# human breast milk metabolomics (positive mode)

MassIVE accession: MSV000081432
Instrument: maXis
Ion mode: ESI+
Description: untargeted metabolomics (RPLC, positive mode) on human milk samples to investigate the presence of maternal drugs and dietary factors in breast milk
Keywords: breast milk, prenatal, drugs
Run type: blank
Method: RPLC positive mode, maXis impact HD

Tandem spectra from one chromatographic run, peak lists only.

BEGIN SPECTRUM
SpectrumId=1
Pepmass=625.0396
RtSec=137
125.990[26]
245.934[23]
274.935[21]
289.944[33]
290.928[21]
331.952[55]
351.957[29]
371.969[23]
393.969[58]
394.973[19]
413.976[30]
415.974[37]
455.990[47]
475.997[44]
477.990[62]
478.991[26]
540.006[142]
541.006[43]
558.016[61]
622.029[1000]
622.119[22]
623.031[409]
END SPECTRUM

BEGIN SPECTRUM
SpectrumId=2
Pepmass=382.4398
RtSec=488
98.071[80]
109.108[92]
113.063[77]
124.885[80]
127.038[117]
142.961[77]
153.019[99]
170.197[96]
172.090[101]
174.094[114]
184.075[129]
184.884[75]
186.077[93]
213.190[111]
214.252[222]
240.886[74]
258.243[74]
271.159[111]
319.064[89]
325.075[77]
339.228[87]
382.439[1000]
END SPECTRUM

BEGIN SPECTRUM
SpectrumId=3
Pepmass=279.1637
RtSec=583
93.033[77]
95.007[114]
106.077[86]
111.110[114]
121.030[96]
149.027[1000]
150.031[109]
151.034[85]
155.087[88]
167.041[94]
172.100[88]
176.112[83]
176.159[80]
191.091[117]
201.050[150]
205.168[83]
232.081[86]
239.077[79]
240.278[80]
245.746[83]
277.262[106]
279.167[90]
END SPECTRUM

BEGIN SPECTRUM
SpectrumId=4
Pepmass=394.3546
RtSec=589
106.068[9]
121.085[6]
131.083[7]
134.099[205]
134.132[6]
135.103[10]
136.110[8]
172.098[6]
184.891[6]
220.117[6]
229.114[6]
269.259[8]
277.151[5]
282.226[8]
288.710[7]
295.201[6]
322.259[60]
323.268[34]
324.271[7]
336.274[7]
352.357[6]
394.355[1000]
END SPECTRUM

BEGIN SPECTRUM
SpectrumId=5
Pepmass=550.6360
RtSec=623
107.967[113]
123.119[115]
133.091[142]
181.953[123]
205.111[138]
217.160[129]
233.091[103]
250.264[109]
268.304[121]
278.135[109]
291.177[121]
331.307[121]
346.897[115]
401.387[111]
414.301[119]
424.216[138]
435.284[121]
444.326[115]
460.298[121]
491.499[121]
492.434[148]
550.639[1000]
END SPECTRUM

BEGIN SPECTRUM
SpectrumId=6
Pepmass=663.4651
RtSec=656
101.064[70]
115.061[78]
131.072[70]
148.088[69]
291.250[68]
364.179[73]
383.150[105]
439.213[476]
440.213[93]
441.215[105]
495.275[1000]
496.277[232]
497.275[79]
551.340[807]
552.343[273]
553.348[95]
597.532[76]
607.401[423]
608.406[95]
609.402[91]
661.486[115]
663.461[129]
END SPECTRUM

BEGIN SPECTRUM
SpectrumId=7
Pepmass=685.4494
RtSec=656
175.137[9]
211.110[8]
251.073[8]
408.315[7]
487.335[8]
495.271[12]
496.278[19]
496.331[8]
497.283[36]
498.286[15]
552.346[10]
553.339[31]
553.417[11]
554.348[13]
608.401[8]
609.407[21]
610.413[17]
641.960[9]
665.472[23]
683.454[8]
683.602[9]
685.451[1000]
END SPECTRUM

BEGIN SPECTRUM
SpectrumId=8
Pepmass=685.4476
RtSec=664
133.089[113]
157.124[87]
179.968[104]
193.881[128]
273.704[89]
323.131[103]
341.046[89]
343.226[89]
358.247[101]
431.089[82]
483.008[99]
522.282[85]
558.398[80]
654.474[80]
665.443[109]
668.364[94]
675.232[94]
679.462[91]
683.445[128]
683.557[84]
683.594[80]
685.445[1000]
END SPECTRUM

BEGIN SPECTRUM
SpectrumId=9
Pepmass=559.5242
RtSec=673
151.152[36]
154.057[47]
164.069[37]
184.182[41]
199.024[43]
211.023[40]
240.274[34]
279.143[39]
286.972[39]
315.271[34]
327.224[43]
371.241[41]
421.215[41]
444.723[33]
445.772[33]
474.284[33]
499.383[34]
515.367[56]
515.413[54]
551.032[36]
557.446[35]
559.526[1000]
END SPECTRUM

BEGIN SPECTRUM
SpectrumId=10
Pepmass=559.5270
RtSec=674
81.920[24]
90.979[31]
135.121[27]
137.097[26]
158.968[26]
162.998[24]
165.168[25]
191.103[23]
216.141[24]
258.867[26]
262.784[26]
281.309[23]
287.056[24]
304.219[28]
347.259[29]
349.247[26]
387.376[26]
441.664[28]
462.273[26]
522.349[25]
541.050[27]
559.527[1000]
END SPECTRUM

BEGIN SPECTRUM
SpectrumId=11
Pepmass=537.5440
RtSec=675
95.090[49]
112.915[37]
144.857[33]
163.003[36]
239.246[28]
271.102[34]
281.299[141]
282.284[1000]
283.286[278]
284.298[33]
299.313[223]
300.311[71]
310.328[31]
316.203[35]
327.349[31]
334.975[28]
355.183[29]
409.198[32]
437.247[32]
447.217[29]
504.442[30]
535.334[32]
END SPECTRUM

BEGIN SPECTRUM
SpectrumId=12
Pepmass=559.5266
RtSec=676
119.085[38]
143.111[33]
179.214[33]
199.072[33]
231.057[26]
233.947[30]
239.123[34]
274.113[37]
295.087[35]
355.366[35]
357.202[31]
358.141[27]
388.234[28]
421.215[29]
445.105[28]
470.326[37]
513.338[33]
515.354[27]
516.378[37]
517.183[32]
557.451[29]
559.526[1000]
END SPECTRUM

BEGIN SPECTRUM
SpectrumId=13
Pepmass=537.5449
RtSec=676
76.085[97]
90.983[133]
122.073[99]
181.958[99]
211.060[102]
211.257[107]
241.227[102]
256.264[80]
281.300[276]
282.250[96]
282.285[1000]
283.294[142]
284.295[99]
296.335[88]
299.311[185]
300.314[96]
309.327[142]
331.177[83]
361.342[86]
403.188[111]
421.415[82]
535.330[401]
END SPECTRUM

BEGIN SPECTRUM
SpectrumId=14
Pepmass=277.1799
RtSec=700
91.055[174]
111.079[131]
117.072[134]
130.083[146]
133.022[124]
133.980[131]
143.006[139]
149.027[1000]
149.057[139]
165.099[148]
173.052[120]
174.057[146]
177.144[136]
183.107[117]
201.049[129]
205.019[134]
209.078[122]
219.058[127]
219.159[122]
256.891[155]
273.170[117]
275.261[122]
END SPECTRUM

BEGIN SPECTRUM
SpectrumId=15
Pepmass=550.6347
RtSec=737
107.968[98]
118.967[54]
161.186[59]
172.100[56]
184.103[65]
205.112[56]
212.097[63]
216.971[50]
243.078[70]
264.268[51]
277.785[57]
285.125[45]
298.358[57]
343.106[54]
343.187[47]
365.144[44]
459.319[47]
464.227[56]
476.362[52]
548.354[45]
549.095[44]
550.634[1000]
END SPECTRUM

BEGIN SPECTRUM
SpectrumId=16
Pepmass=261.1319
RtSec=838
80.050[82]
107.969[82]
117.973[61]
137.058[73]
153.037[74]
160.081[75]
164.077[73]
164.105[101]
166.064[66]
167.097[61]
178.120[77]
179.111[66]
184.099[84]
189.088[68]
192.102[66]
204.866[64]
219.130[63]
220.131[65]
245.154[64]
259.117[66]
259.155[65]
261.131[1000]
END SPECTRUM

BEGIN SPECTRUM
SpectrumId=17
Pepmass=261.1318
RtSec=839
61.010[81]
119.087[106]
131.065[100]
134.070[94]
147.081[135]
152.058[91]
158.076[78]
161.096[151]
164.074[93]
173.094[83]
174.067[101]
187.099[83]
189.088[90]
199.119[77]
202.138[81]
205.133[91]
219.126[101]
220.173[117]
227.142[80]
245.152[113]
259.168[106]
261.133[1000]
END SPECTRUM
